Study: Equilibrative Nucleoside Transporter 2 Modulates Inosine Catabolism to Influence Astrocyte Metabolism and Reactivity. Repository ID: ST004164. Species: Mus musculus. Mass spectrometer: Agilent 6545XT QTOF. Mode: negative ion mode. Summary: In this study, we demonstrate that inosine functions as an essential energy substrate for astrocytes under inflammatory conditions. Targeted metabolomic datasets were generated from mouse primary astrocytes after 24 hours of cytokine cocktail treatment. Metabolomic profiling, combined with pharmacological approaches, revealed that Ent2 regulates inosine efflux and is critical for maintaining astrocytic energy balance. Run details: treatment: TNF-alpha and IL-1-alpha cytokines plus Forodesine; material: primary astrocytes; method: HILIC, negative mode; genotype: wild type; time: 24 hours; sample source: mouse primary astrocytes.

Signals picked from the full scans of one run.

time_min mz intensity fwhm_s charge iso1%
0.30 231.0 2.7e2 4 - -
0.31 117.0 3.0e2 8 - -
0.31 69.0 2.9e2 10 - -
0.44 69.0 3.2e2 5 - -
0.44 87.0 2.8e2 3 - -
0.57 231.0 2.8e2 12 - -
0.72 80.9 2.7e2 5 - -
0.77 73.0 3.0e2 8 - -
0.88 685.9 3.0e2 2 - -
1.51 217.0 3.5e2 18 - -
1.51 208.0 2.8e2 6 - -
1.52 115.0 3.2e2 5 - -
1.57 355.0 2.5e2 5 - -
1.70 165.0 3.4e2 17 - -
1.77 201.0 2.7e2 6 - -
1.89 72.0 3.1e2 3 - -
2.10 97.0 3.3e2 4 - -
2.16 162.8 3.4e2 7 - -
2.16 219.0 3.3e2 3 - -
2.16 160.8 3.2e2 3 - -
2.40 329.1 2.8e2 3 - -
2.49 73.0 2.3e2 3 - -
2.49 89.0 3.0e2 4 - -
2.54 66.0 2.9e2 4 - -
2.63 154.9 3.2e2 11 - -
2.64 141.0 3.3e2 10 - -
2.80 154.9 3.2e2 4 - -
2.92 62.0 3.1e2 3 - -
3.05 287.0 3.3e2 3 - -
3.13 175.0 2.9e2 8 - -
3.29 805.7 3.0e2 2 - -
3.29 952.7 3.3e2 4 - -
3.33 1030.7 2.9e2 4 - -
3.41 1179.7 2.8e2 8 1 117
3.42 1177.7 2.9e2 15 - -
3.43 1059.7 3.3e2 12 - -
3.44 1275.7 2.7e2 8 - -
3.45 989.8 2.8e2 5 - -
3.45 1109.7 2.6e2 4 - -
3.48 749.8 3.0e2 8 - -
3.48 1305.7 2.9e2 9 - -
3.48 1040.3 3.1e2 4 - -
3.50 847.8 3.0e2 6 - -
3.52 1206.7 3.3e2 13 1 103
3.53 1040.3 2.7e2 6 - -
3.54 1187.7 3.5e2 14 - -
3.55 991.8 3.3e2 14 - -
3.56 1108.7 3.4e2 7 - -
3.56 749.8 2.6e2 5 - -
3.57 1187.2 3.4e2 5 - -
3.57 1255.7 3.2e2 11 - -
3.58 1332.7 3.3e2 11 1 118
3.59 1335.7 2.7e2 6 - -
3.66 1122.8 3.4e2 3 - -
3.73 1239.0 3.4e2 2 - -
3.73 1125.0 3.4e2 2 - -
3.80 217.0 2.8e2 7 - -
3.81 638.9 3.2e2 3 - -
3.87 318.9 3.2e2 8 - -
4.06 66.0 2.7e2 5 - -
4.08 131.0 3.3e2 3 - -
4.30 66.0 3.0e2 9 - -
4.31 220.9 3.5e2 6 - -
4.50 457.0 3.2e2 2 - -
4.77 97.0 2.7e2 6 - -
4.85 78.0 2.8e2 7 - -
4.92 136.9 3.0e2 6 - -
4.92 190.0 2.9e2 3 - -
5.03 99.0 2.7e2 7 - -
5.14 99.9 3.0e2 3 - -
5.39 87.0 3.0e2 3 - -
5.46 316.9 3.5e2 3 - -
5.47 526.8 3.3e2 3 - -
5.49 259.0 3.2e2 3 - -
5.64 117.0 3.4e2 4 - -
5.71 425.1 3.0e2 2 - -
5.87 164.0 2.5e2 3 - -
5.98 99.9 2.8e2 2 - -
6.08 99.9 2.8e2 4 - -
6.21 742.1 3.3e2 2 - -
6.22 667.1 3.3e2 2 - -
6.31 99.9 3.5e2 6 - -
6.44 272.9 2.4e2 2 - -
6.46 99.9 2.9e2 6 - -
6.47 164.0 3.1e2 2 - -
6.58 164.0 2.4e2 4 - -
6.64 272.9 2.8e2 9 - -
6.67 417.1 2.9e2 5 - -
6.68 99.9 3.2e2 10 - -
6.68 175.0 2.7e2 4 - -
6.85 272.9 2.7e2 3 - -
7.06 156.9 2.8e2 6 - -
7.08 99.9 2.8e2 4 - -
7.11 164.0 3.1e2 4 - -
7.25 156.9 3.0e2 7 - -
7.50 189.0 2.4e2 5 - -
7.52 179.0 2.9e2 9 - -
7.55 259.6 3.0e2 4 - -
7.56 417.1 3.0e2 14 - -
7.70 179.0 3.0e2 11 - -
